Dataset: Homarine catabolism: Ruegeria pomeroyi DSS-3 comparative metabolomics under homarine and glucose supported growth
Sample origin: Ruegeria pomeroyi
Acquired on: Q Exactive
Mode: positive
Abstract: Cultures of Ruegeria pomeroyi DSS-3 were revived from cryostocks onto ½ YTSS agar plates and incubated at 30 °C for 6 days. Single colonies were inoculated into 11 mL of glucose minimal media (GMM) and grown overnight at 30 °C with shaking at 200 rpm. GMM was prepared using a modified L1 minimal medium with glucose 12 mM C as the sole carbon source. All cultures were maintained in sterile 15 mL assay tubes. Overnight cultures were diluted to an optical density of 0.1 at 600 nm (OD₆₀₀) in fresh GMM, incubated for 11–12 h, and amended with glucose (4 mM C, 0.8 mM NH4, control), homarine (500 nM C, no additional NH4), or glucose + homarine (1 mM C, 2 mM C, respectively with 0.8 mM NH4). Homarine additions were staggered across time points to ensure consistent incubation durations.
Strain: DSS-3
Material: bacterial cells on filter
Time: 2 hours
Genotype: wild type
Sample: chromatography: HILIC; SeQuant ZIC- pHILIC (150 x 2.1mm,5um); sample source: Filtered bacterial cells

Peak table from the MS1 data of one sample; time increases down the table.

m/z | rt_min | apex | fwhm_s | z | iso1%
180.102 | 7.27 | 2.3e4 | 12 | - | -
182.118 | 7.27 | 2.2e4 | 32 | - | -
106.075 | 7.27 | 2.0e4 | 13 | - | -
152.071 | 7.29 | 1.1e5 | 19 | - | -
213.094 | 7.29 | 2.7e4 | 19 | - | -
158.081 | 7.29 | 2.4e4 | 45 | - | -
95.019 | 7.29 | 2.2e4 | 15 | - | -
162.128 | 7.29 | 1.9e4 | 64 | - | -
144.102 | 7.30 | 6.6e4 | 24 | - | -
235.081 | 7.30 | 6.6e4 | 90 | - | -
143.185 | 7.32 | 3.5e4 | 19 | - | -
115.095 | 7.32 | 3.0e4 | 14 | - | -
86.130 | 7.33 | 1.5e5 | 17 | - | -
126.159 | 7.33 | 8.1e4 | 12 | - | -
193.095 | 7.33 | 6.4e4 | 62 | - | -
243.207 | 7.33 | 3.9e4 | 14 | - | -
138.091 | 7.35 | 9.3e4 | 45 | - | -
155.004 | 7.35 | 5.3e4 | 15 | - | -
265.136 | 7.35 | 4.5e4 | 10 | - | -
144.065 | 7.35 | 2.4e4 | 28 | - | -
103.051 | 7.35 | 1.9e4 | 9 | - | -
128.954 | 7.36 | 1.4e5 | 46 | - | -
232.092 | 7.36 | 7.7e4 | 11 | - | -
154.086 | 7.36 | 3.1e4 | 67 | - | -
214.144 | 7.36 | 1.8e4 | 9 | - | -
175.101 | 7.38 | 1.5e5 | 15 | - | -
216.067 | 7.38 | 3.6e4 | 57 | - | -
187.144 | 7.38 | 2.8e4 | 35 | - | -
166.050 | 7.38 | 2.8e4 | 34 | - | -
134.033 | 7.38 | 2.6e4 | 16 | - | -
552.871 | 7.38 | 1.8e4 | 10 | - | -
123.910 | 7.38 | 1.7e4 | 12 | - | -
99.025 | 7.40 | 6.1e4 | 13 | - | -
144.927 | 7.40 | 4.4e4 | 45 | - | -
142.086 | 7.40 | 2.5e4 | 31 | - | -
278.903 | 7.41 | 7.1e4 | 41 | - | -
105.045 | 7.41 | 6.6e4 | 86 | - | -
158.075 | 7.41 | 6.3e4 | 14 | - | -
87.094 | 7.41 | 6.2e4 | 11 | - | -
329.280 | 7.41 | 5.7e4 | 64 | - | -
164.007 | 7.41 | 3.4e4 | 8 | - | -
474.893 | 7.41 | 3.1e4 | 21 | - | -
228.092 | 7.43 | 1.4e5 | 12 | - | -
104.037 | 7.43 | 3.9e4 | 23 | - | -
154.123 | 7.44 | 2.3e4 | 18 | - | -
220.112 | 7.44 | 2.1e4 | 6 | - | -
356.880 | 7.46 | 4.3e4 | 37 | - | -
161.012 | 7.46 | 4.0e4 | 9 | - | -
164.136 | 7.46 | 2.4e4 | 7 | - | -
99.038 | 7.47 | 6.2e4 | 17 | - | -
69.045 | 7.47 | 3.4e4 | 12 | - | -
228.232 | 7.47 | 2.5e4 | 16 | - | -
243.207 | 7.47 | 2.2e4 | 7 | - | -
123.100 | 7.49 | 1.7e5 | 113 | - | -
180.057 | 7.49 | 7.4e4 | 16 | - | -
112.062 | 7.49 | 4.0e4 | 26 | - | -
396.916 | 7.49 | 3.5e4 | 19 | - | -
211.169 | 7.49 | 2.3e4 | 9 | - | -
115.051 | 7.51 | 3.6e4 | 35 | - | -
154.044 | 7.51 | 2.4e4 | 48 | - | -
128.954 | 7.52 | 1.4e5 | 30 | - | -
97.084 | 7.52 | 6.0e4 | 17 | - | -
162.009 | 7.52 | 5.7e4 | 21 | - | -
116.107 | 7.52 | 2.5e4 | 11 | - | -
89.035 | 7.52 | 2.5e4 | 12 | - | -
120.079 | 7.52 | 2.4e4 | 29 | - | -
96.056 | 7.52 | 2.0e4 | 6 | - | -
62.982 | 7.54 | 7.0e4 | 62 | - | -
167.154 | 7.54 | 4.0e4 | 15 | - | -
96.081 | 7.54 | 3.1e4 | 20 | - | -
179.126 | 7.54 | 2.5e4 | 11 | - | -
142.123 | 7.54 | 2.4e4 | 12 | - | -
60.058 | 7.55 | 1.7e5 | 111 | - | -
151.097 | 7.55 | 3.8e4 | 10 | - | -
115.123 | 7.55 | 3.1e4 | 13 | - | -
60.082 | 7.55 | 2.6e4 | 12 | - | -
250.178 | 7.57 | 3.6e4 | 50 | - | -
133.064 | 7.57 | 2.9e4 | 25 | - | -
142.117 | 7.57 | 1.9e4 | 5 | - | -
316.188 | 7.58 | 1.0e5 | 134 | - | -
400.887 | 7.58 | 7.1e4 | 90 | - | -
199.127 | 7.58 | 4.2e4 | 9 | - | -
396.395 | 7.58 | 4.1e4 | 58 | - | -
188.032 | 7.58 | 3.5e4 | 56 | - | -
117.103 | 7.58 | 1.8e4 | 12 | - | -
180.380 | 7.60 | 5.1e4 | 19 | - | -
181.646 | 7.60 | 4.9e4 | 13 | - | -
150.965 | 7.60 | 4.2e4 | 11 | - | -
67.042 | 7.60 | 4.0e4 | 16 | - | -
95.019 | 7.60 | 3.5e4 | 7 | - | -
147.080 | 7.60 | 3.3e4 | 87 | - | -
179.163 | 7.60 | 2.8e4 | 14 | - | -
239.065 | 7.62 | 1.5e5 | 16 | - | -
236.073 | 7.62 | 6.2e4 | 31 | - | -
139.050 | 7.62 | 5.5e4 | 12 | - | -
97.992 | 7.62 | 4.8e4 | 58 | - | -
117.066 | 7.62 | 3.6e4 | 7 | - | -
112.112 | 7.62 | 2.9e4 | 100 | - | -
135.011 | 7.62 | 2.7e4 | 7 | - | -
100.113 | 7.63 | 1.4e5 | 48 | - | -
165.988 | 7.63 | 1.1e5 | 15 | - | -
145.986 | 7.63 | 3.5e4 | 29 | - | -
123.866 | 7.63 | 2.5e4 | 7 | - | -
69.071 | 7.63 | 2.4e4 | 8 | - | -
119.992 | 7.65 | 1.3e5 | 16 | - | -
136.062 | 7.65 | 7.4e4 | 111 | - | -
100.937 | 7.65 | 5.4e4 | 9 | - | -
439.149 | 7.65 | 4.4e4 | 19 | - | -
299.222 | 7.65 | 4.2e4 | 17 | - | -
136.994 | 7.65 | 4.0e4 | 13 | - | -
107.967 | 7.65 | 3.9e4 | 36 | - | -
111.067 | 7.65 | 3.3e4 | 17 | - | -
163.001 | 7.65 | 3.3e4 | 20 | - | -
130.061 | 7.65 | 2.9e4 | 6 | - | -
115.948 | 7.66 | 4.2e4 | 17 | - | -
104.968 | 7.66 | 3.7e4 | 14 | - | -
106.075 | 7.66 | 2.3e4 | 6 | - | -
137.115 | 7.68 | 3.8e4 | 19 | - | -
474.893 | 7.68 | 3.0e4 | 15 | - | -
141.074 | 7.70 | 1.9e5 | 9 | - | -
113.108 | 7.70 | 1.1e5 | 21 | - | -
142.080 | 7.70 | 7.0e4 | 7 | - | -
226.786 | 7.70 | 3.9e4 | 24 | - | -
461.131 | 7.70 | 3.1e4 | 16 | - | -
111.081 | 7.70 | 2.6e4 | 17 | - | -
155.081 | 7.70 | 2.4e4 | 15 | - | -
107.072 | 7.71 | 1.5e5 | 9 | - | -
222.112 | 7.71 | 5.2e4 | 24 | - | -
367.094 | 7.71 | 4.6e4 | 26 | - | -
224.128 | 7.71 | 4.4e4 | 19 | - | -
88.113 | 7.71 | 3.6e4 | 29 | - | -
146.082 | 7.71 | 2.9e4 | 11 | - | -
105.068 | 7.71 | 2.4e4 | 20 | - | -
151.035 | 7.71 | 2.3e4 | 7 | - | -
86.097 | 7.73 | 1.8e5 | 20 | - | -
250.051 | 7.73 | 1.6e5 | 95 | - | -
172.116 | 7.73 | 1.5e5 | 154 | - | -
137.054 | 7.73 | 5.0e4 | 17 | - | -
202.013 | 7.73 | 4.7e4 | 19 | - | -
124.075 | 7.73 | 4.0e4 | 11 | - | -
478.865 | 7.73 | 3.4e4 | 10 | - | -
154.077 | 7.73 | 3.2e4 | 22 | - | -
84.058 | 7.73 | 2.4e4 | 45 | - | -
680.479 | 7.73 | 2.3e4 | 15 | - | -
159.076 | 7.73 | 2.0e4 | 10 | - | -
154.080 | 7.74 | 1.7e5 | 17 | - | -
120.102 | 7.74 | 6.6e4 | 17 | - | -
155.073 | 7.76 | 1.4e5 | 17 | - | -
176.139 | 7.76 | 1.2e5 | 19 | - | -
150.058 | 7.76 | 8.0e4 | 17 | - | -
90.046 | 7.76 | 4.4e4 | 19 | - | -
352.259 | 7.76 | 3.3e4 | 11 | - | -
84.045 | 7.76 | 2.3e4 | 15 | - | -
107.072 | 7.77 | 1.7e5 | 4 | - | -
197.041 | 7.77 | 7.2e4 | 20 | - | -
294.118 | 7.77 | 6.4e4 | 15 | - | -
105.043 | 7.77 | 4.8e4 | 29 | - | -
119.084 | 7.77 | 4.3e4 | 25 | - | -
139.050 | 7.77 | 4.0e4 | 6 | - | -
64.030 | 7.77 | 3.2e4 | 11 | - | -
226.783 | 7.77 | 2.9e4 | 11 | - | -
213.094 | 7.77 | 2.5e4 | 21 | - | -
98.985 | 7.77 | 2.4e4 | 6 | - | -
165.060 | 7.79 | 5.9e4 | 18 | - | -
166.050 | 7.79 | 4.2e4 | 31 | - | -
145.986 | 7.79 | 3.2e4 | 35 | - | -
147.080 | 7.79 | 2.7e4 | 30 | - | -
332.162 | 7.79 | 2.4e4 | 6 | - | -
63.081 | 7.79 | 1.7e4 | 6 | - | -
227.065 | 7.81 | 1.2e5 | 20 | - | -
276.108 | 7.81 | 6.7e4 | 18 | - | -
60.067 | 7.81 | 3.2e4 | 6 | - | -
126.105 | 7.82 | 1.8e5 | 14 | - | -
64.017 | 7.82 | 1.8e5 | 61 | - | -
62.073 | 7.82 | 8.9e4 | 12 | - | -
125.107 | 7.82 | 8.8e4 | 14 | - | -
125.110 | 7.82 | 4.7e4 | 12 | - | -
138.046 | 7.82 | 4.2e4 | 18 | - | -
123.742 | 7.82 | 3.9e4 | 12 | - | -
124.460 | 7.82 | 3.4e4 | 12 | - | -
144.066 | 7.82 | 2.6e4 | 39 | - | -
319.055 | 7.82 | 2.1e4 | 6 | - | -
152.071 | 7.82 | 2.1e4 | 22 | - | -
167.107 | 7.82 | 1.8e4 | 6 | - | -
316.100 | 7.84 | 1.0e5 | 17 | - | -
141.066 | 7.84 | 4.1e4 | 17 | - | -
167.013 | 7.84 | 2.6e4 | 6 | - | -
180.102 | 7.84 | 2.3e4 | 13 | - | -
231.055 | 7.85 | 4.6e4 | 17 | - | -
124.126 | 7.85 | 3.9e4 | 15 | - | -
256.166 | 7.85 | 3.2e4 | 95 | - | -
95.019 | 7.85 | 2.5e4 | 7 | - | -
275.175 | 7.85 | 2.2e4 | 22 | - | -
217.107 | 7.85 | 2.1e4 | 5 | - | -
257.150 | 7.85 | 1.9e4 | 11 | - | -
311.233 | 7.85 | 1.8e4 | 13 | - | -
187.042 | 7.87 | 5.3e4 | 22 | - | -
133.072 | 7.87 | 2.4e4 | 9 | - | -
191.085 | 7.88 | 5.2e4 | 20 | - | -
360.324 | 7.88 | 2.5e4 | 13 | - | -
